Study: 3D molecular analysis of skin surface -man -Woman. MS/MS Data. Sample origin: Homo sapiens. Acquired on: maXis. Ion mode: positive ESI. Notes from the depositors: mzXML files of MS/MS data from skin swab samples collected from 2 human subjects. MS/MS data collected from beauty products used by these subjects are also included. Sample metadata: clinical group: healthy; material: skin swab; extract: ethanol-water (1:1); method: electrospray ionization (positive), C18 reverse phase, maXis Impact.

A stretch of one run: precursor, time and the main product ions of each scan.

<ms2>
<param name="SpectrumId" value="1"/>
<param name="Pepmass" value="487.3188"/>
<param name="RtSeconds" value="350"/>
<mz>487.321 334.092 467.299 485.334 205.056 109.071 207.167 429.296 233.077 109.104 334.982 335.106 360.249 337.104 371.115 325.123 484.738 365.112 122.115 469.319 473.286 333.021</mz>
<abundance>100 94 38 31 29 29 27 27 27 24 23 23 23 23 23 22 22 21 20 20 17 17</abundance>
</ms2>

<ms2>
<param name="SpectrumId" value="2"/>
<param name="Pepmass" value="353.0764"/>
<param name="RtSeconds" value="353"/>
<mz>311.125 149.072 351.209 115.086 223.979 260.230 331.297 289.072 111.946 208.137 334.184 313.140 197.077 351.123 310.816 337.091 271.789 316.371</mz>
<abundance>100 42 40 39 39 38 33 32 30 28 28 26 25 19 18 18 13 7</abundance>
</ms2>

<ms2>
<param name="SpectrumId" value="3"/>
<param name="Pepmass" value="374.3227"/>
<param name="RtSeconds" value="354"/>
<mz>374.327 255.231 149.059 267.166 355.227 353.178 359.153 112.148 205.096 358.212 352.240 176.137 255.914 255.176 105.033 313.175 337.106 239.983 372.247 336.171 255.065 74.873</mz>
<abundance>100 39 10 9 9 8 8 7 7 7 6 6 6 5 5 5 5 5 5 5 5 4</abundance>
</ms2>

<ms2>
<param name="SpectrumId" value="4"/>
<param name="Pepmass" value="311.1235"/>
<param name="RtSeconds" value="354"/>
<mz>311.125 142.941 309.221 149.136 253.180 293.208 133.100 153.092 291.157 219.872 149.069 181.127 294.208 142.904 296.257 263.060 309.132 296.291 212.144</mz>
<abundance>100 37 23 21 19 18 17 17 16 15 15 15 14 13 13 12 12 11 5</abundance>
</ms2>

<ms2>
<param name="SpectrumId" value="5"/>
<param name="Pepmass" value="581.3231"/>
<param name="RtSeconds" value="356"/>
<mz>337.100 225.127 110.096 283.167 111.082 579.344 140.082 257.186 305.252 519.335 215.164 253.183 310.160 313.126 422.245 338.109 340.248 183.144 329.132 267.147 277.138 312.126</mz>
<abundance>100 47 45 44 43 42 38 38 38 36 34 34 34 34 33 32 32 29 29 28 28 28</abundance>
</ms2>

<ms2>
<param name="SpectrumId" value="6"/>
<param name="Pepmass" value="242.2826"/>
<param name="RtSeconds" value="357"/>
<mz>242.283 183.142 113.065 149.106 178.999 197.189 240.273 131.105 180.894 199.145 157.095 233.050 217.154 160.113 225.175 234.279 115.063</mz>
<abundance>100 46 40 40 40 39 34 33 33 31 30 29 26 25 22 16 12</abundance>
</ms2>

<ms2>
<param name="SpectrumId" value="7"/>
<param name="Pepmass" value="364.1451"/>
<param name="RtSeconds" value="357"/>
<mz>278.106 321.079 361.372 341.138 357.207 237.185 302.068 317.172 321.151 317.133 362.364 323.119 211.090 265.169 302.182 95.083 139.111 346.240 306.073 345.212 351.169 285.083</mz>
<abundance>100 95 95 90 90 88 83 80 80 78 75 73 71 71 71 66 66 66 64 61 61 56</abundance>
</ms2>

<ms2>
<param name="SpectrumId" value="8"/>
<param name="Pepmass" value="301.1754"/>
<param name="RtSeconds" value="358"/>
<mz>301.174 284.298 285.299 80.939 263.167 214.068 267.290 115.041 263.241 282.301 119.085 253.022 282.274 253.263 266.276 138.061 211.200 109.104 121.022 255.278 276.267 198.121</mz>
<abundance>100 52 21 20 19 19 17 16 15 15 14 14 14 13 13 12 12 12 12 10 10 10</abundance>
</ms2>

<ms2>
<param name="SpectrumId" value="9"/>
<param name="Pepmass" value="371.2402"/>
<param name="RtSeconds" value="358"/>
<mz>371.245 335.168 369.124 163.116 358.702 205.170 226.183 338.683 311.139 139.114 212.249 268.267 171.099 191.229 174.987 183.970 117.881 210.183 227.127 368.684 369.277 332.111</mz>
<abundance>100 25 23 22 21 21 20 20 19 19 19 19 18 18 18 18 18 17 17 17 17 16</abundance>
</ms2>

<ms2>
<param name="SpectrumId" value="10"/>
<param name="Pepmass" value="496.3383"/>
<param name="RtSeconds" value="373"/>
<mz>496.338 104.105 184.071 171.081 413.983 125.001 313.182 316.073 348.131 135.116 256.998 125.060 221.134 493.258 240.130 201.127 313.270 419.170 481.330 494.218 494.550 341.155</mz>
<abundance>100 20 20 14 14 13 13 13 13 12 12 12 12 12 12 11 11 11 11 11 11 10</abundance>
</ms2>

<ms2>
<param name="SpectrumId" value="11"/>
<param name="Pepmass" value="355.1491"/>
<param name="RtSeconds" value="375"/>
<mz>355.152 313.187 209.123 296.298 313.277 308.026 159.047 332.248 350.333 353.199 331.298 319.910 319.120 264.237 331.146 335.412 175.045 237.246 243.098 188.812 276.131 297.293</mz>
<abundance>100 13 11 11 9 9 9 9 9 9 8 8 8 8 8 8 7 7 7 7 7 7</abundance>
</ms2>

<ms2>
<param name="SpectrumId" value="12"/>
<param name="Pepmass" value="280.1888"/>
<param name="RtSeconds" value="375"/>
<mz>280.192 119.090 123.082 91.057 147.120 150.092 91.898 122.057 164.101 158.129 271.229 278.222 195.088 224.125 194.083 241.242 265.182 219.171 247.208 252.285 137.132</mz>
<abundance>100 17 15 13 13 12 12 12 12 12 11 11 11 10 10 10 9 9 8 8 7</abundance>
</ms2>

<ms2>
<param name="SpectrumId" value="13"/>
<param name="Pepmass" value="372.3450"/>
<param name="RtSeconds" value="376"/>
<mz>372.348 253.213 297.165 261.114 340.127 334.181 129.094 255.131 334.206 370.272 370.333 91.053 271.222 241.100 259.079 295.117 201.023 284.133 201.144 145.872 282.284 289.221</mz>
<abundance>100 99 58 52 39 38 38 38 36 34 34 33 32 32 30 30 29 28 27 27 26 25</abundance>
</ms2>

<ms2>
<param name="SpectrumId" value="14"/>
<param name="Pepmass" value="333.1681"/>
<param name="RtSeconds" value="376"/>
<mz>253.214 206.106 313.218 253.120 331.195 137.090 155.088 213.786 254.221 315.183 333.163 212.237 138.839 314.194 331.157 297.227 223.098 253.855 308.302 331.233</mz>
<abundance>100 28 24 23 23 22 21 19 19 19 18 17 15 15 14 14 13 12 9 7</abundance>
</ms2>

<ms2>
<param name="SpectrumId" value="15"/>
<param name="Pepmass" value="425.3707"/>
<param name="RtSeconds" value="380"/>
<mz>322.314 323.312 309.305 226.188 267.111 308.306 173.026 291.018 312.823 385.280 294.946 326.659 406.164 154.939 272.998 360.173 362.158 313.185 423.227 357.138 370.244 409.306</mz>
<abundance>100 31 30 25 23 23 23 20 20 20 19 19 19 18 18 18 18 17 17 17 17 17</abundance>
</ms2>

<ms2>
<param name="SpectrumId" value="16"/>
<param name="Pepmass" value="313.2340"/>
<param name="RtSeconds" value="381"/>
<mz>313.233 148.875 275.110 105.069 149.026 227.057 231.215 175.867 278.066 202.249 149.057 279.219 293.215 209.903 252.129 311.320 291.120</mz>
<abundance>100 50 48 42 40 36 36 35 35 35 34 33 25 22 19 19 5</abundance>
</ms2>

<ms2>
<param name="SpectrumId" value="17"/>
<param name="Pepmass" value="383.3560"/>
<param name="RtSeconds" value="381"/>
<mz>322.308 376.216 302.157 210.105 380.668 344.217 322.206 267.133 381.261 113.143 323.318 259.101 199.069 325.128 359.206 359.742 309.267 317.182 321.182 381.110 381.212 364.248</mz>
<abundance>100 61 55 54 47 46 45 44 43 41 38 37 36 36 35 34 32 32 31 29 29 27</abundance>
</ms2>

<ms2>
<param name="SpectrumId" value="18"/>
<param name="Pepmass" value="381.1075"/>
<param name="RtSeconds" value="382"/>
<mz>322.308 381.106 379.238 253.132 239.160 138.059 327.152 296.146 341.214 359.202 379.322 285.042 308.270 316.197 157.092 233.998 330.827 343.264 254.181 361.227 322.696</mz>
<abundance>100 87 74 47 45 41 38 36 35 35 34 32 31 31 31 30 28 28 25 23 21</abundance>
</ms2>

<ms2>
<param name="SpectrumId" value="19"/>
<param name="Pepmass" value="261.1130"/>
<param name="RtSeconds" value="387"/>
<mz>261.116 163.111 187.894 245.219 259.121</mz>
<abundance>100 31 22 18 11</abundance>
</ms2>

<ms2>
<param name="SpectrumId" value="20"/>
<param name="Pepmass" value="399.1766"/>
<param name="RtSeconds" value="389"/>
<mz>399.179 163.073 283.260 235.145 379.237 296.291 337.244 387.769 389.723 368.825 172.793 221.235 380.296 396.935 262.151 382.068 397.300 151.094 381.259 163.050 297.951 347.278</mz>
<abundance>100 19 17 13 12 12 12 11 11 10 10 10 10 10 10 9 9 8 8 8 8 8</abundance>
</ms2>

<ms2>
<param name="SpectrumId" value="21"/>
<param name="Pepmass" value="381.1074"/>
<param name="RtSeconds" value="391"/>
<mz>381.111 163.075 341.222 326.264 165.965 105.029 365.150 352.804 339.206 379.338 283.895 310.195 322.303 338.730 377.975 307.251 343.143</mz>
<abundance>100 22 21 20 20 18 17 16 14 12 12 9 9 9 9 4 3</abundance>
</ms2>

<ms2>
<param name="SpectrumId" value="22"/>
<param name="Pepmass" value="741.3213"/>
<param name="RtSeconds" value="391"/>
<mz>399.177 400.178 366.135 365.137 739.784 384.098 399.258 142.936 309.215 111.113 402.172 641.965 739.291 179.001 225.151 253.161 555.320 141.900 264.165 133.088 259.153 362.132</mz>
<abundance>100 33 23 18 14 14 13 13 12 12 12 11 11 11 11 11 11 11 11 10 10 10</abundance>
</ms2>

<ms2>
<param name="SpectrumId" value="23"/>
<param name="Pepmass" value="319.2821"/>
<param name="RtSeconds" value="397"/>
<mz>317.208 263.235 205.138 225.121 245.225 151.094 317.150 135.112 279.229 317.377 233.217</mz>
<abundance>100 41 39 39 38 36 36 29 27 10 5</abundance>
</ms2>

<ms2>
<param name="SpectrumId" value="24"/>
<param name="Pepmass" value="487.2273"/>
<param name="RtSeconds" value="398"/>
<mz>487.232 227.198 485.215 485.319 326.131 142.947 408.747 485.280 401.167 423.739 110.050 166.096 453.263 469.276 469.944 169.046 406.176 221.125 319.226 344.690 199.103 237.142</mz>
<abundance>100 12 11 11 10 10 9 9 8 8 8 8 8 7 7 7 7 7 7 7 7 7</abundance>
</ms2>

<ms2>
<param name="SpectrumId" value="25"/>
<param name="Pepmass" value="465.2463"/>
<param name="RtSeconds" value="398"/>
<mz>385.290 386.295 463.303 231.058 164.076 235.169 231.814 265.169 439.229 403.161 339.162 462.325 387.302 215.138 413.254 426.184 399.230 437.258 463.219 197.961 444.203 228.205</mz>
<abundance>100 19 10 6 6 6 5 5 5 5 5 4 4 4 4 4 4 4 4 4 4 4</abundance>
</ms2>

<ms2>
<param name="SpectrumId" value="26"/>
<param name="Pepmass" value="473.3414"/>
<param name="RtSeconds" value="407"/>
<mz>473.343 452.272 346.214 371.003 210.111 429.123 469.940 162.065 319.234 341.218 227.198 106.069 335.182 471.279 279.259 324.332 291.154 471.328 195.096 305.175 365.256 317.214</mz>
<abundance>100 29 26 26 25 25 23 23 23 21 20 19 19 19 18 18 18 17 17 17 17 16</abundance>
</ms2>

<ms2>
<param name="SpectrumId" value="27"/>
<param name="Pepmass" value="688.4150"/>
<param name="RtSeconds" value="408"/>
<mz>688.420 686.448 685.946 319.195 456.792 619.338 425.371 337.114 515.278 243.131 371.160 451.274 685.373 397.193 631.678 651.378 558.340 574.177 599.338 686.379 381.247 655.209</mz>
<abundance>100 30 28 21 21 21 20 19 19 18 18 18 18 17 17 17 17 16 16 16 15 15</abundance>
</ms2>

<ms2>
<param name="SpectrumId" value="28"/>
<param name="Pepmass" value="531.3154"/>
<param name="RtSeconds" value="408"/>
<mz>451.364 529.410 454.845 452.365 529.654 529.346 227.063 222.151 195.124 375.197 407.329 531.317 133.086 163.032 483.288 497.165 238.837 438.079 461.239 441.113 283.174 475.353</mz>
<abundance>100 39 37 31 30 29 28 28 27 27 27 27 26 26 26 26 25 25 25 24 23 23</abundance>
</ms2>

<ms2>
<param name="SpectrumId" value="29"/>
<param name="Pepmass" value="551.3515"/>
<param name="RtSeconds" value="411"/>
<mz>551.354 287.146 465.238 156.079 248.744 259.120 271.150 142.066 171.052 519.334 275.170 210.114 229.113 265.160 294.946 229.201 267.137 303.141 474.330 280.158 355.231 454.969</mz>
<abundance>100 28 23 16 14 11 11 11 11 11 10 10 10 9 9 9 9 9 9 8 8 8</abundance>
</ms2>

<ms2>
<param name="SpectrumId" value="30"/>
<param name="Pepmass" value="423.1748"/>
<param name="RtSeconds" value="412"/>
<mz>423.177 421.288 420.288 185.130 95.091 380.762 388.683 418.108 150.022 365.180 111.117 304.935 294.144 281.252 380.238 387.260 421.250 295.165 421.346 407.329 306.181 285.315</mz>
<abundance>100 43 24 21 20 18 18 17 16 15 15 14 14 13 13 13 12 11 11 10 9 5</abundance>
</ms2>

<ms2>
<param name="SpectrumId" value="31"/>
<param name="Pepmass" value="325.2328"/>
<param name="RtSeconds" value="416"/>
<mz>325.232 317.682 160.125 307.226 273.268 316.261 308.371 303.286 237.887 277.104 285.288 306.250 309.204 307.188 307.274 306.212 323.242 285.015 323.000</mz>
<abundance>100 24 22 22 20 19 18 17 16 16 16 15 15 15 15 11 10 9 5</abundance>
</ms2>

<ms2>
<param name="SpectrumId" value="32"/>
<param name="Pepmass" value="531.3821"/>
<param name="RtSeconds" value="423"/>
<mz>531.385 514.912 250.196 508.263 285.187 439.868 497.831 473.675 292.269 315.186 187.155 225.112 489.300 497.320 529.349 252.133 252.983 307.317 365.131 135.042 214.831 269.164</mz>
<abundance>100 10 8 7 7 7 7 7 7 6 6 6 6 6 6 6 6 6 6 6 6 5</abundance>
</ms2>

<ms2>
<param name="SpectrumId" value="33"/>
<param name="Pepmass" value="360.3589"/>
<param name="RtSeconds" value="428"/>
<mz>360.362 281.241 253.116 204.862 346.662 223.749 340.354 240.069 270.311 152.986 225.046 330.093 133.845 303.220 349.202 214.050 341.365 268.296 332.038 358.294 163.073 282.244</mz>
<abundance>100 16 5 5 5 5 5 4 4 4 4 4 4 4 4 3 3 3 3 3 3 3</abundance>
</ms2>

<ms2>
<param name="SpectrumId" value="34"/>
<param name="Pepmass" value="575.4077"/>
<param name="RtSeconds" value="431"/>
<mz>575.413 173.907 240.236 553.310 257.145 418.189 374.177 284.270 573.003 169.098 385.168 535.359 362.193 521.905 418.886 553.666 309.201 289.049 344.247 553.994 221.152 573.354</mz>
<abundance>100 13 13 12 12 12 12 12 12 11 11 11 11 11 10 10 10 10 10 10 9 9</abundance>
</ms2>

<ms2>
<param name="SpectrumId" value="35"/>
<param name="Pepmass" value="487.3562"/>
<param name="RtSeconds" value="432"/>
<mz>487.358 255.229 379.241 454.273 473.788 197.103 375.194 307.108 467.437 480.008 313.266 145.013 357.278 431.166 244.144 166.951 430.456 443.520 445.181 86.055 237.182 329.818</mz>
<abundance>100 11 6 6 6 5 5 5 5 5 5 5 5 5 5 4 4 4 4 4 4 4</abundance>
</ms2>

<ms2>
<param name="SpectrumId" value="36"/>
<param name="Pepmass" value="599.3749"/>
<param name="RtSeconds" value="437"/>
<mz>599.369 283.251 281.990 553.619 534.650 165.123 519.307 284.254 372.170 177.105 349.183 309.260 319.241 233.071 375.252 452.853 541.390 161.124 227.145 261.111 490.178 223.152</mz>
<abundance>100 64 54 53 50 50 49 46 46 45 45 44 43 41 40 39 39 38 38 36 36 35</abundance>
</ms2>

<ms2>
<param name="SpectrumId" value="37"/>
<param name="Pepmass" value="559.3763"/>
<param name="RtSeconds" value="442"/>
<mz>559.381 557.360 194.088 395.185 226.917 481.352 526.375 535.023 489.412 503.116 232.130 399.243 425.359 427.203 497.401 491.316 500.312 269.253 337.998 151.108 288.160 168.813</mz>
<abundance>100 12 11 11 10 10 10 10 10 10 9 9 9 9 9 9 9 9 9 8 8 8</abundance>
</ms2>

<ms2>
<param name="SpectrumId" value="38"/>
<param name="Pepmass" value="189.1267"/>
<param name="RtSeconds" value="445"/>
<mz>189.126 161.123 126.043 162.144 156.083 143.080 146.105 181.948 131.080 133.097 151.128</mz>
<abundance>100 44 37 37 36 34 34 31 25 25 21</abundance>
</ms2>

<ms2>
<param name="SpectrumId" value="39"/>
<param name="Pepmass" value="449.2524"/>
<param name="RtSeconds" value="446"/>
<mz>369.296 370.301 429.375 260.205 279.129 409.194 447.321 133.068 238.148 446.791 447.278 121.140 383.275 203.105 189.159 226.947 292.269 411.347 423.166 347.712 446.299 154.019</mz>
<abundance>100 27 12 11 9 9 9 8 8 8 7 7 7 7 7 7 7 7 7 6 6 6</abundance>
</ms2>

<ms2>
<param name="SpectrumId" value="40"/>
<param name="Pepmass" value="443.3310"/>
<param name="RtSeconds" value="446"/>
<mz>443.335 347.317 421.177 151.094 121.109 348.332 125.091 275.200 351.314 406.734 441.410 397.741 430.196 441.265 241.159 311.295 369.303 295.193 151.148 423.759 364.344 171.860</mz>
<abundance>100 12 10 10 10 9 9 9 9 9 9 9 9 9 8 8 8 8 8 8 8 7</abundance>
</ms2>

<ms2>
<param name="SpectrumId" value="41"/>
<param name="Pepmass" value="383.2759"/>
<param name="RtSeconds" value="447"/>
<mz>383.275 366.372 157.105 308.274 342.197 381.300 367.379 323.276 381.244 361.156 317.210 339.232 368.375 330.885 320.915 324.372</mz>
<abundance>100 53 33 32 25 25 24 23 19 17 17 16 10 9 7 4</abundance>
</ms2>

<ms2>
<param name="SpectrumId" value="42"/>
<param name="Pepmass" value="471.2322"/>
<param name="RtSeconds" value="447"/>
<mz>471.237 142.937 461.389 469.272 173.901 451.262 277.217 416.823 192.141 115.071 193.058 337.318 453.357 453.387 152.064 362.193 376.263 468.320 261.185 88.999 341.354 272.233</mz>
<abundance>100 9 6 5 5 5 5 5 5 4 4 4 4 4 4 4 4 4 4 4 4 4</abundance>
</ms2>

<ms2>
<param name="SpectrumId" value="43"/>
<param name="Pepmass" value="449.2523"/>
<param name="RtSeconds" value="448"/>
<mz>369.296 370.300 371.303 207.864 276.211 303.228 234.133 328.205 368.848 193.111 430.217 153.089 178.182 447.301 84.049 233.229 416.161 220.138 193.086 227.952 329.294 432.378</mz>
<abundance>100 32 8 6 6 6 6 6 5 5 5 5 5 4 4 4 4 4 4 4 4 4</abundance>
</ms2>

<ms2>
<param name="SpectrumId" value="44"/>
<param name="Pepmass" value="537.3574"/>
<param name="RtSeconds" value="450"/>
<mz>504.329 537.357 534.334 535.331 325.955 500.887 309.197 493.467 232.133 533.914 534.112 330.191 535.440 365.401 513.315 504.827 305.746 295.124 533.744 162.096 534.830 439.251</mz>
<abundance>100 97 72 50 36 35 33 32 31 31 31 31 31 30 30 29 28 27 27 27 27 26</abundance>
</ms2>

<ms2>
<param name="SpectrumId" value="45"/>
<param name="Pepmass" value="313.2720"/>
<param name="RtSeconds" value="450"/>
<mz>313.275 257.245 117.001 239.231 275.256 257.180 226.222 310.231 271.104 164.160 238.262 252.807 270.047 311.156 311.256 257.269 79.938 116.137 282.866 234.950</mz>
<abundance>100 28 16 15 14 14 13 13 12 10 10 10 10 10 10 9 6 6 6 2</abundance>
</ms2>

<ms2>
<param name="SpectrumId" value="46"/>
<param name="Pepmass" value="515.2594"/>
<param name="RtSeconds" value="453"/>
<mz>515.265 513.349 512.305 158.012 147.949 411.303 429.280 367.920 227.132 512.670 261.098 415.289 435.354 495.272 133.081 142.940 499.382 473.351 497.360 239.149 460.406 513.279</mz>
<abundance>100 14 9 9 8 7 7 7 7 7 6 6 6 6 6 6 6 6 6 6 6 6</abundance>
</ms2>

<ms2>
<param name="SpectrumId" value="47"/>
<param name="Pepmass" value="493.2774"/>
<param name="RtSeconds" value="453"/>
<mz>413.323 414.324 460.300 415.319 147.118 491.324 468.276 491.353 185.135 211.095 222.133 348.262 292.191 457.349 356.898 414.261 161.008 388.271 447.195 266.194 288.937 413.404</mz>
<abundance>100 52 33 20 18 16 16 16 15 15 15 15 14 14 13 13 13 13 13 12 12 12</abundance>
</ms2>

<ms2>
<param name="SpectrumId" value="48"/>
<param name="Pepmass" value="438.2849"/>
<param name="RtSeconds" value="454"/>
<mz>438.290 188.101 420.219 102.066 427.803 229.207 428.315 340.715 177.118 192.939 96.083 427.288 435.251 329.695 293.134 394.164 367.184 435.821 397.180 311.213 423.362 436.344</mz>
<abundance>100 5 5 5 5 5 5 4 4 4 4 4 4 4 4 4 3 3 3 3 3 3</abundance>
</ms2>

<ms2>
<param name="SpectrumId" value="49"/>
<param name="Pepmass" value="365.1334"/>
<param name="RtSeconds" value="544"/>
<mz>365.136 226.952 131.162 291.330 123.150 98.981 101.111 292.024 240.782 301.798 227.964 158.962 169.155 184.183 363.186 108.067</mz>
<abundance>100 20 12 12 10 10 9 9 8 8 8 7 7 7 6 6</abundance>
</ms2>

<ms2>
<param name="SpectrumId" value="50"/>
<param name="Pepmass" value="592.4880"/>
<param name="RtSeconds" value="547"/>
<mz>133.088 229.084 298.161 553.432 590.906 329.248 566.412 280.028 589.024 437.184 590.403 352.386 455.309 590.054 562.374 589.512 391.179 589.395 589.459 277.174 283.258 303.297</mz>
<abundance>100 98 98 96 81 80 80 76 74 72 72 70 70 70 67 67 65 61 59 57 57 56</abundance>
</ms2>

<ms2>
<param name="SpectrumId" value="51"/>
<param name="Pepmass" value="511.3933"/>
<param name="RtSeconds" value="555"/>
<mz>511.396 509.355 386.301 509.673 445.299 181.068 199.176 482.273 509.421 258.842 485.180 184.897 469.358 227.210 430.394 451.354 379.086 421.509 284.331 446.812 508.415 509.246</mz>
<abundance>100 10 8 8 8 7 6 6 6 6 6 6 6 5 5 5 5 5 5 5 5 5</abundance>
</ms2>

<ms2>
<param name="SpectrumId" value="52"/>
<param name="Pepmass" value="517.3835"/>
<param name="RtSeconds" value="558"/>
<mz>517.386 515.358 233.111 135.004 242.926 493.339 494.981 233.136 150.071 512.960 515.655 515.424 174.969 227.034 245.110 507.305 235.126 362.929 381.295 508.049 448.064 454.261</mz>
<abundance>100 16 15 14 13 10 10 10 9 9 9 8 8 8 7 7 7 7 6 6 6 6</abundance>
</ms2>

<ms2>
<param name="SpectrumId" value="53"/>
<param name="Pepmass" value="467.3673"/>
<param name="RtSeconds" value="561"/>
<mz>467.368 465.373 429.368 133.102 447.384 403.277 465.330 335.860 421.701 123.971 193.816 462.373 464.275 411.354 430.377 105.996 428.756 454.162 453.124 429.164 461.265 144.819</mz>
<abundance>100 27 24 14 13 13 13 12 12 11 11 11 11 10 9 8 8 8 7 6 5 2</abundance>
</ms2>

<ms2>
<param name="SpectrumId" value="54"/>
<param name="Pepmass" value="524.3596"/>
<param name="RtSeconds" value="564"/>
<mz>524.357 522.594 328.767 522.468 522.371 198.048 514.378 123.044 513.360 348.923 521.889 514.926 521.854 374.862 271.324 322.847 373.711 289.177 437.442 479.114 499.173 243.131</mz>
<abundance>100 40 7 7 7 7 7 7 6 6 6 6 5 5 5 5 5 5 5 5 5 4</abundance>
</ms2>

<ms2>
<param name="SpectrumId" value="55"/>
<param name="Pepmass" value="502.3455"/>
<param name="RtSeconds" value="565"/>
<mz>502.342 499.382 499.857 431.939 227.955 500.324 299.213 320.864 294.932 500.783 491.341 233.058 456.323 327.256 500.378 228.956 366.131 463.344 191.906 362.935 364.913 365.130</mz>
<abundance>100 41 27 26 22 22 22 21 21 21 19 19 18 17 17 16 16 16 16 15 15 15</abundance>
</ms2>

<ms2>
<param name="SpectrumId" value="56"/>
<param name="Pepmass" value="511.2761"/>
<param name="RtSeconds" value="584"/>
<mz>142.942 509.351 375.201 144.934 509.650 142.964 226.946 509.417 399.286 283.804 509.535 508.393 509.579 511.273 509.291 282.304 469.349 450.450</mz>
<abundance>100 39 31 30 28 26 26 26 26 23 23 22 21 20 18 17 15 4</abundance>
</ms2>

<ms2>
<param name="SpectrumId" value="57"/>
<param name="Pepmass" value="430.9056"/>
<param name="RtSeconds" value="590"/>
<mz>226.954 294.943 400.282 429.359 362.933 428.305 160.970 310.287 429.330 390.365 158.964 225.905 365.122 365.181 268.277 227.962 303.145 311.287 202.765 259.320 166.844 229.180</mz>
<abundance>100 35 19 16 15 15 15 15 14 12 12 12 12 11 11 10 10 10 10 10 9 8</abundance>
</ms2>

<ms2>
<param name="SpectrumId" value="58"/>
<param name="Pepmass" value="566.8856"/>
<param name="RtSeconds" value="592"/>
<mz>362.930 226.951 158.963 294.940 532.364 430.936 477.261 564.615 227.949 431.924 341.682 238.032 294.004 400.421 530.360 430.903 533.353 564.441 363.931 563.483 295.959 299.348</mz>
<abundance>100 72 32 30 28 20 18 16 15 14 14 13 13 13 13 13 13 13 12 12 12 11</abundance>
</ms2>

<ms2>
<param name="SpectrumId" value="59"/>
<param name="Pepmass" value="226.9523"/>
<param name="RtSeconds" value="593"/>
<mz>158.963 143.102 159.964 174.982 183.139 172.992 183.967 226.955 224.160 193.177 175.058 165.960</mz>
<abundance>100 52 35 32 32 28 27 20 17 16 10 8</abundance>
</ms2>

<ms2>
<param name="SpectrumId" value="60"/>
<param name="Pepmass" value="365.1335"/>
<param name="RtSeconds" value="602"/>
<mz>184.886 158.971 362.242 305.143 361.163</mz>
<abundance>100 76 76 31 24</abundance>
</ms2>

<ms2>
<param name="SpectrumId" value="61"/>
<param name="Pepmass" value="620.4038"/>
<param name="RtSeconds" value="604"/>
<mz>620.408 596.705 488.307 283.865 534.397 584.372 609.409 596.010 534.222 553.338 579.431 618.434 617.597 227.193 613.828 292.677 494.311 617.384 556.855 617.476 438.175 616.969</mz>
<abundance>100 30 29 28 22 21 21 21 19 19 19 18 18 17 17 17 17 16 15 15 15 12</abundance>
</ms2>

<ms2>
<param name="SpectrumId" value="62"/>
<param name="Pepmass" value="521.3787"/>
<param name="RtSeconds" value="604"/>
<mz>488.334 519.345 518.837 518.345 297.306 503.934 395.236 519.829 452.862 490.848 388.856 507.398 317.914 213.759 294.936 518.904 211.064 438.746 441.093 182.994 377.275 393.217</mz>
<abundance>100 99 92 73 72 70 62 60 56 54 53 53 49 47 47 45 44 44 44 42 40 40</abundance>
</ms2>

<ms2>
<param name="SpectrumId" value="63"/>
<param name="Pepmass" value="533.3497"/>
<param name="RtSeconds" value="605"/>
<mz>362.917 530.374 509.651 226.944 509.314 227.958 522.356 529.421 531.374 488.827 360.876 494.356 406.686 405.198 466.809 430.907 367.802 406.277 407.771 509.979</mz>
<abundance>100 95 92 70 70 67 67 63 63 55 53 53 52 48 48 43 35 27 23 20</abundance>
</ms2>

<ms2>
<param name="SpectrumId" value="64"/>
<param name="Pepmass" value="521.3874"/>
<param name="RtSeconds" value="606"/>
<mz>521.386 362.914 489.359 430.931 204.913 387.926 512.801 499.885 377.290 226.949 499.813 463.383 355.279 446.884 519.080</mz>
<abundance>100 54 38 34 33 32 30 26 26 24 22 18 14 10 10</abundance>
</ms2>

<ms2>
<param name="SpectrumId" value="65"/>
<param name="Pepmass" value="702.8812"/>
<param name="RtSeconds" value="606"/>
<mz>226.957 682.754 87.971 700.799 398.360 357.895 702.879 566.364 111.111 226.932 544.859 693.746 700.488 658.459 682.099 469.332 700.030 362.974 227.958 567.890 700.556 566.888</mz>
<abundance>100 48 44 42 40 39 37 31 29 29 29 29 29 28 28 27 27 26 25 25 24 23</abundance>
</ms2>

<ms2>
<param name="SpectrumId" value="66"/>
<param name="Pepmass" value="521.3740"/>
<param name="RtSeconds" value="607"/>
<mz>521.375 391.734 518.844 357.289 262.902 122.958 226.949 362.928 298.343 514.041 517.807 204.068</mz>
<abundance>100 40 33 32 29 28 28 27 26 24 22 5</abundance>
</ms2>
